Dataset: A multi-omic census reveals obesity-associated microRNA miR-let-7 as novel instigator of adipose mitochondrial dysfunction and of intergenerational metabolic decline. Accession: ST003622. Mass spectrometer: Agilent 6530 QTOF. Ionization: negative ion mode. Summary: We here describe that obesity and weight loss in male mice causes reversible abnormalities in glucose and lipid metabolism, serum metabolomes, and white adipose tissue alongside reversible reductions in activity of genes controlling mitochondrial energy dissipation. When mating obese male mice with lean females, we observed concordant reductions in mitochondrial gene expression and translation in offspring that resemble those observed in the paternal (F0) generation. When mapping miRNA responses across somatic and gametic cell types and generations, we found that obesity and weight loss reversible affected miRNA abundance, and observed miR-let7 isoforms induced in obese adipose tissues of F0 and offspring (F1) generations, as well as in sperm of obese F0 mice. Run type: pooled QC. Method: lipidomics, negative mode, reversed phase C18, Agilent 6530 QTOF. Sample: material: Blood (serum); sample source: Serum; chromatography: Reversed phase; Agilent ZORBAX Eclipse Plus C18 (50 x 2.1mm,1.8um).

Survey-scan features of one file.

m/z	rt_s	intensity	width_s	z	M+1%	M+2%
447.030	801	1.5e3	5	-	-	-
383.174	802	1.9e3	38	-	-	-
159.077	802	1.4e3	3	-	-	-
529.000	802	1.4e3	4	-	-	-
256.235	802	9.1e2	3	-	-	-
389.031	802	1.7e3	11	-	-	-
307.998	802	1.3e3	11	-	-	-
253.033	802	1.0e3	3	-	-	-
300.011	803	1.3e3	7	-	-	-
610.999	803	1.2e3	1	-	-	-
613.006	803	8.8e2	5	-	-	-
356.965	803	1.1e3	9	-	-	-
225.024	803	1.1e3	4	-	-	-
101.018	803	9.4e2	6	-	-	-
283.030	803	1.3e3	2	-	-	-
456.998	803	9.7e2	21	-	-	-
277.183	804	1.7e3	63	-	-	-
358.995	804	1.1e3	8	-	-	-
217.122	804	9.6e2	2	-	-	-
937.004	804	1.2e3	27	-	-	-
197.964	804	8.3e2	6	-	-	-
321.001	804	1.8e3	13	-	-	-
279.231	804	1.2e3	10	-	-	-
848.983	804	9.0e2	7	-	-	-
203.033	804	8.4e2	7	-	-	-
539.001	805	1.1e3	22	-	-	-
446.201	805	8.7e2	23	-	-	-
856.992	805	8.5e2	5	-	-	-
100.999	805	1.3e3	3	-	-	-
422.993	805	8.4e2	17	-	-	-
276.992	805	1.2e3	3	-	-	-
504.998	805	1.1e3	14	-	-	-
469.200	805	1.5e3	3	-	-	-
520.908	805	1.1e3	5	-	-	-
656.882	805	8.3e2	7	-	-	-
283.035	806	1.4e3	3	-	-	-
271.086	806	1.0e3	5	-	-	-
520.968	806	1.4e3	13	-	-	-
307.027	806	1.6e3	7	-	-	-
587.001	806	1.2e3	36	-	-	-
447.033	806	1.7e3	8	-	-	-
814.993	806	8.3e2	10	-	-	-
1079.983	807	1.2e3	25	-	-	-
687.006	807	9.3e2	7	-	-	-
613.008	807	8.6e2	3	-	-	-
857.002	807	8.5e2	8	-	-	-
939.006	807	8.6e2	12	-	-	-
553.035	807	1.4e3	28	-	-	-
276.992	807	1.2e3	3	-	-	-
487.304	807	9.5e2	13	-	-	-
159.112	807	8.4e2	2	-	-	-
283.037	808	1.3e3	2	-	-	-
440.994	808	1.2e3	2	-	-	-
874.029	808	8.6e2	20	-	-	-
472.006	808	1.5e3	11	-	-	-
265.146	808	9.9e2	3	-	-	-
365.030	808	1.4e3	5	-	-	-
621.004	808	1.3e3	28	-	-	-
311.166	808	1.0e3	9	-	-	-
283.032	809	1.4e3	3	-	-	-
319.229	809	9.2e2	7	-	-	-
551.279	809	8.5e2	3	-	-	-
253.032	809	1.1e3	4	-	-	-
101.018	809	9.2e2	1	-	-	-
155.029	809	8.5e2	6	-	-	-
581.040	809	1.4e3	25	-	-	-
531.011	809	8.5e2	7	-	-	-
384.178	809	8.4e2	2	-	-	-
373.202	810	8.7e2	1	-	-	-
113.073	810	1.9e3	31	-	-	-
805.988	810	1.5e3	22	-	-	-
520.906	810	1.4e3	1	-	-	-
155.001	810	1.3e3	13	-	-	-
792.860	810	1.0e3	5	-	-	-
1079.974	810	9.7e2	2	-	-	-
282.976	810	1.2e3	19	-	-	-
301.003	810	9.2e2	3	-	-	-
303.000	810	8.5e2	10	-	-	-
358.995	810	1.2e3	19	-	-	-
283.034	811	1.8e3	3	-	-	-
731.015	811	1.6e3	107	-	-	-
602.975	811	1.3e3	32	-	-	-
554.010	811	1.2e3	32	-	-	-
134.047	811	8.8e2	5	-	-	-
203.031	811	8.4e2	4	-	-	-
895.009	811	8.4e2	2	-	-	-
307.031	811	1.2e3	6	-	-	-
440.999	811	1.1e3	5	-	-	-
265.149	811	1.1e3	6	-	-	-
684.978	811	1.2e3	64	-	-	-
375.178	811	9.8e2	18	-	-	-
271.085	811	9.6e2	2	-	-	-
855.002	812	1.5e3	45	-	-	-
240.979	812	1.4e3	20	-	-	-
300.009	812	1.3e3	11	-	-	-
253.029	812	1.1e3	2	-	-	-
356.968	812	8.3e2	2	-	-	-
610.995	812	1.4e3	3	-	-	-
636.013	812	1.4e3	24	-	-	-
100.999	812	1.3e3	4	-	-	-
365.032	812	1.2e3	3	-	-	-
775.611	812	9.5e2	28	-	-	-
612.313	812	9.2e2	6	-	-	-
311.166	812	9.1e2	7	-	-	-
611.002	813	1.2e3	6	-	-	-
265.148	813	1.2e3	2	-	-	-
139.007	813	1.1e3	6	-	-	-
613.009	813	9.6e2	10	-	-	-
469.278	813	8.8e2	2	-	-	-
238.999	813	8.5e2	4	-	-	-
693.001	813	1.1e3	9	-	-	-
203.031	813	1.1e3	24	-	-	-
309.172	813	9.6e2	3	-	-	-
745.029	813	9.2e2	13	-	-	-
478.988	813	8.7e2	6	-	-	-
718.018	814	1.0e3	25	-	-	-
693.011	814	1.0e3	6	-	-	-
467.304	814	1.5e3	64	-	-	-
469.205	814	1.6e3	1	-	-	-
240.098	814	1.5e3	10	-	-	-
155.031	814	8.4e2	3	-	-	-
806.996	814	8.4e2	32	-	-	-
504.997	815	1.0e3	11	-	-	-
279.234	815	9.9e2	5	-	-	-
283.032	815	1.4e3	2	-	-	-
271.084	815	9.5e2	1	-	-	-
642.993	815	9.2e2	24	-	-	-
530.997	815	9.2e2	2	-	-	-
365.028	816	1.4e3	8	-	-	-
160.978	816	1.3e3	3	-	-	-
59.100	816	1.2e3	1	-	-	-
529.009	816	1.2e3	3	-	-	-
921.030	816	8.5e2	39	-	-	-
731.015	816	1.8e3	35	-	-	-
440.996	816	1.3e3	8	-	-	-
256.236	816	1.1e3	23	-	-	-
692.998	816	1.2e3	2	-	-	-
300.012	816	1.2e3	3	-	-	-
253.218	817	1.1e3	4	-	-	-
225.024	817	9.6e2	2	-	-	-
522.999	817	1.3e3	18	-	-	-
469.270	817	9.1e2	3	-	-	-
777.013	817	8.8e2	20	-	-	-
581.392	817	8.6e2	7	-	-	-
121.031	817	1.4e3	63	-	-	-
265.146	817	1.0e3	7	-	-	-
1119.015	817	8.3e2	2	-	-	-
745.038	817	9.4e2	4	-	-	-
356.965	817	8.5e2	19	-	-	-
227.201	818	9.6e2	21	-	-	-
724.993	818	8.9e2	5	-	-	-
528.985	818	1.4e3	1	-	-	-
472.005	818	1.4e3	7	-	-	-
611.002	818	1.3e3	4	-	-	-
134.047	818	9.9e2	18	-	-	-
159.076	818	1.5e3	1	-	-	-
291.200	818	1.5e3	4	-	-	-
253.030	818	1.0e3	2	-	-	-
102.935	818	8.4e2	2	-	-	-
732.999	818	8.2e2	7	-	-	-
271.084	819	9.4e2	1	-	-	-
209.005	819	9.4e2	16	-	-	-
241.096	819	8.8e2	3	-	-	-
469.204	819	1.8e3	4	-	-	-
553.036	819	1.4e3	15	-	-	-
341.113	819	8.4e2	5	-	-	-
693.000	819	1.2e3	5	-	-	-
155.030	819	8.3e2	5	-	-	-
101.003	819	1.3e3	2	-	-	-
538.996	819	1.0e3	1	-	-	-
113.101	819	9.7e2	16	-	-	-
225.026	820	1.1e3	5	-	-	-
311.163	820	9.6e2	2	-	-	-
695.012	820	1.1e3	16	-	-	-
159.110	820	9.4e2	12	-	-	-
253.032	820	1.1e3	10	-	-	-
745.037	820	1.0e3	1	-	-	-
341.107	820	8.4e2	4	-	-	-
169.062	820	8.4e2	2	-	-	-
253.216	821	1.0e3	6	-	-	-
311.168	821	9.6e2	3	-	-	-
403.007	821	1.8e3	3	-	-	-
198.976	821	1.5e3	60	-	-	-
915.015	821	9.1e2	8	1	58	-
291.198	821	1.6e3	2	-	-	-
256.234	821	9.3e2	4	-	-	-
469.197	822	1.7e3	3	-	-	-
159.077	822	1.4e3	1	-	-	-
375.182	822	8.3e2	2	-	-	-
113.072	822	1.7e3	37	-	-	-
218.007	822	1.4e3	14	-	-	-
580.395	822	1.3e3	71	-	-	-
241.094	822	8.4e2	7	-	-	-
291.200	822	1.6e3	5	-	-	-
635.037	822	1.5e3	33	-	-	-
605.000	822	1.2e3	26	-	-	-
520.960	822	1.2e3	2	-	-	-
240.098	823	1.4e3	6	-	-	-
300.010	823	1.3e3	11	-	-	-
633.231	823	1.0e3	2	-	-	-
417.038	823	1.3e3	3	-	-	-
636.020	823	8.5e2	1	-	-	-
240.100	823	1.3e3	4	-	-	-
225.996	823	1.2e3	43	-	-	-
225.029	823	9.9e2	2	-	-	-
775.008	823	9.7e2	14	-	-	-
352.213	823	9.1e2	15	-	-	-
341.113	824	9.5e2	5	-	-	-
311.163	824	8.8e2	2	-	-	-
469.204	824	1.8e3	1	-	-	-
276.992	824	1.6e3	31	-	-	-
159.079	824	1.4e3	3	-	-	-
155.000	824	1.2e3	12	-	-	-
693.005	824	1.2e3	7	-	-	-
155.031	824	8.6e2	2	-	-	-
1119.031	825	1.0e3	33	-	-	-
100.999	825	1.3e3	4	-	-	-
751.007	825	1.6e3	78	1	28	-
511.018	825	1.3e3	47	-	-	-
799.038	826	9.1e2	3	-	-	-
375.182	826	8.9e2	2	-	-	-
446.981	826	1.5e3	6	-	-	-
520.969	826	1.1e3	10	-	-	-
522.998	826	1.1e3	6	-	-	-
620.022	826	8.7e2	6	-	-	-
382.133	826	8.4e2	13	-	-	-
620.999	826	1.2e3	6	-	-	-
319.229	826	1.0e3	10	-	-	-
311.170	826	9.7e2	3	-	-	-
159.076	827	1.5e3	3	-	-	-
539.001	827	1.1e3	14	-	-	-
1079.985	827	1.0e3	8	1	61	-
613.011	827	9.7e2	13	-	-	-
464.135	827	9.2e2	27	-	-	-
375.178	827	8.7e2	5	-	-	-
745.033	827	8.6e2	2	-	-	-
757.032	827	1.3e3	1	-	-	-
341.108	827	9.3e2	4	-	-	-
799.031	828	9.0e2	2	-	-	-
113.989	828	1.3e3	34	-	-	-
554.015	828	1.2e3	3	-	-	-
983.014	828	1.0e3	1	-	-	-
456.992	828	8.2e2	2	-	-	-
438.968	828	1.1e3	8	-	-	-
155.031	828	8.8e2	2	-	-	-
447.029	829	1.8e3	5	-	-	-
121.032	829	1.2e3	34	-	-	-
119.155	829	1.3e3	3	-	-	-
121.030	829	1.2e3	4	-	-	-
633.238	829	1.1e3	2	-	-	-
547.014	829	8.4e2	5	-	-	-
692.996	829	1.5e3	3	-	-	-
663.044	829	9.5e2	3	-	-	-
197.962	829	8.2e2	28	-	-	-
155.001	830	1.2e3	2	-	-	-
256.235	830	9.3e2	4	-	-	-
225.025	830	1.4e3	8	-	-	-
636.014	830	1.2e3	9	-	-	-
718.019	830	1.1e3	13	-	-	-
962.049	830	8.9e2	38	-	-	-
529.033	830	1.1e3	1	-	-	-
983.004	831	1.5e3	12	-	-	-
101.006	831	1.2e3	1	-	-	-
785.009	831	1.1e3	24	-	-	-
446.981	831	1.5e3	2	-	-	-
283.034	831	1.5e3	14	-	-	-
528.984	831	1.4e3	1	-	-	-
265.149	831	9.0e2	3	-	-	-
775.612	831	8.2e2	20	1	69	-
301.005	831	8.4e2	15	-	-	-
867.011	831	9.1e2	29	-	-	-
857.007	832	8.5e2	10	-	-	-
283.036	832	1.6e3	2	-	-	-
745.039	832	1.3e3	7	-	-	-
308.000	832	1.3e3	18	-	-	-
270.089	832	1.1e3	5	-	-	-
642.992	832	8.7e2	9	-	-	-
265.148	832	1.3e3	17	-	-	-
447.017	833	1.5e3	2	-	-	-
693.007	833	1.3e3	5	-	-	-
282.251	833	1.1e3	11	-	-	-
159.109	833	9.2e2	6	-	-	-
1101.009	833	9.4e2	27	-	-	-
301.009	833	9.1e2	2	-	-	-
365.029	833	1.4e3	14	-	-	-
441.000	833	1.2e3	2	-	-	-
155.001	833	1.1e3	9	-	-	-
352.212	833	9.0e2	9	-	-	-
376.098	833	8.2e2	5	-	-	-
783.025	833	1.5e3	35	-	-	-
256.237	833	8.8e2	9	-	-	-
469.204	834	1.8e3	12	-	-	-
307.997	834	1.4e3	3	-	-	-
240.979	834	1.4e3	23	-	-	-
769.005	834	9.6e2	5	-	-	-
602.972	834	9.4e2	2	-	-	-
309.175	834	8.5e2	2	-	-	-
101.018	834	9.9e2	4	-	-	-
775.006	834	9.7e2	2	-	-	-
613.009	834	9.4e2	3	-	-	-
325.181	834	8.8e2	3	-	-	-
209.003	834	8.6e2	4	-	-	-
702.031	834	8.2e2	9	-	-	-
238.998	834	1.1e3	3	-	-	-
609.993	834	9.1e2	10	-	-	-
308.003	834	9.0e2	3	-	-	-
611.002	835	1.3e3	6	-	-	-
551.217	835	1.6e3	3	-	-	-
283.034	835	1.4e3	2	-	-	-
553.036	835	1.7e3	18	-	-	-
687.005	835	1.2e3	44	-	-	-
745.041	835	1.1e3	5	-	-	-
799.038	835	9.1e2	15	-	-	-
410.312	835	8.6e2	3	-	-	-
389.031	835	1.8e3	49	-	-	-
335.033	835	1.6e3	8	-	-	-
636.015	835	1.2e3	7	-	-	-
602.979	835	1.1e3	3	-	-	-
947.026	835	8.6e2	42	-	-	-
447.031	836	1.9e3	10	-	-	-
291.199	836	1.6e3	17	-	-	-
554.011	836	1.4e3	17	-	-	-
218.006	836	1.4e3	9	-	-	-
375.179	836	1.1e3	12	-	-	-
225.025	836	1.1e3	3	-	-	-
319.230	836	9.0e2	10	-	-	-
283.029	836	1.7e3	1	-	-	-
225.021	836	1.1e3	2	-	-	-
523.006	836	9.4e2	2	-	-	-
159.112	836	8.7e2	1	-	-	-
695.012	836	8.2e2	5	-	-	-
766.982	837	1.1e3	36	-	-	-
359.183	837	9.0e2	1	-	-	-
358.996	837	1.3e3	12	-	-	-
675.023	837	1.8e3	95	-	-	-
602.973	837	1.2e3	2	-	-	-
311.166	837	8.7e2	3	-	-	-
464.138	837	8.3e2	10	-	-	-
271.087	837	1.1e3	13	-	-	-
446.981	838	1.4e3	4	-	-	-
101.000	838	1.4e3	6	-	-	-
921.031	838	1.1e3	24	-	-	-
486.987	838	1.0e3	6	-	-	-
511.019	838	1.0e3	6	-	-	-
807.000	838	8.7e2	4	-	-	-
151.000	838	8.3e2	5	-	-	-
240.098	838	1.7e3	18	-	-	-
551.214	838	1.4e3	1	-	-	-
895.014	838	9.1e2	16	-	-	-
365.027	838	1.4e3	5	-	-	-
693.012	838	1.1e3	2	-	-	-
605.002	838	1.5e3	20	-	-	-
98.940	839	1.1e3	47	-	-	-
134.045	839	9.2e2	4	-	-	-
857.004	839	1.0e3	9	-	-	-
227.201	839	9.8e2	12	-	-	-
155.029	839	9.6e2	6	-	-	-
277.185	839	1.4e3	9	-	-	-
159.077	839	1.3e3	1	-	-	-
283.030	839	1.3e3	1	-	-	-
529.012	839	1.1e3	3	-	-	-
806.996	839	9.6e2	12	-	-	-
642.994	839	9.2e2	10	-	-	-
551.292	839	8.8e2	2	-	-	-
365.030	840	1.3e3	5	-	-	-
522.999	840	9.9e2	7	-	-	-
775.010	840	9.0e2	4	-	-	-
384.935	840	8.2e2	1	-	-	-
113.102	840	1.1e3	3	-	-	-
253.218	840	9.6e2	7	-	-	-
209.005	840	9.4e2	15	-	-	-
308.000	840	1.1e3	10	-	-	-
159.110	840	1.0e3	3	-	-	-
341.107	840	1.0e3	3	-	-	-
520.959	840	9.0e2	2	-	-	-
528.986	841	1.4e3	3	-	-	-
441.001	841	1.2e3	2	-	-	-
225.026	841	1.0e3	2	-	-	-
867.004	841	8.3e2	3	-	-	-
469.205	841	1.7e3	3	-	-	-
198.978	841	1.1e3	2	-	-	-
785.008	841	1.0e3	4	-	-	-
520.970	841	9.6e2	7	-	-	-
895.017	841	9.4e2	7	-	-	-
529.032	841	1.0e3	3	-	-	-
686.997	841	1.0e3	2	-	-	-
150.999	841	8.2e2	3	-	-	-
650.992	842	9.1e2	1	-	-	-
101.017	842	9.0e2	2	-	-	-
611.006	842	1.5e3	4	-	-	-
335.032	842	1.4e3	3	-	-	-
301.006	842	8.7e2	6	-	-	-
445.984	842	8.5e2	2	-	-	-
471.033	843	1.5e3	78	-	-	-
520.907	843	8.9e2	6	-	-	-
1003.033	843	8.3e2	23	-	-	-
261.136	843	8.2e2	3	-	-	-
983.003	843	1.5e3	23	-	-	-
154.999	843	1.2e3	4	-	-	-
271.084	843	1.1e3	5	-	-	-
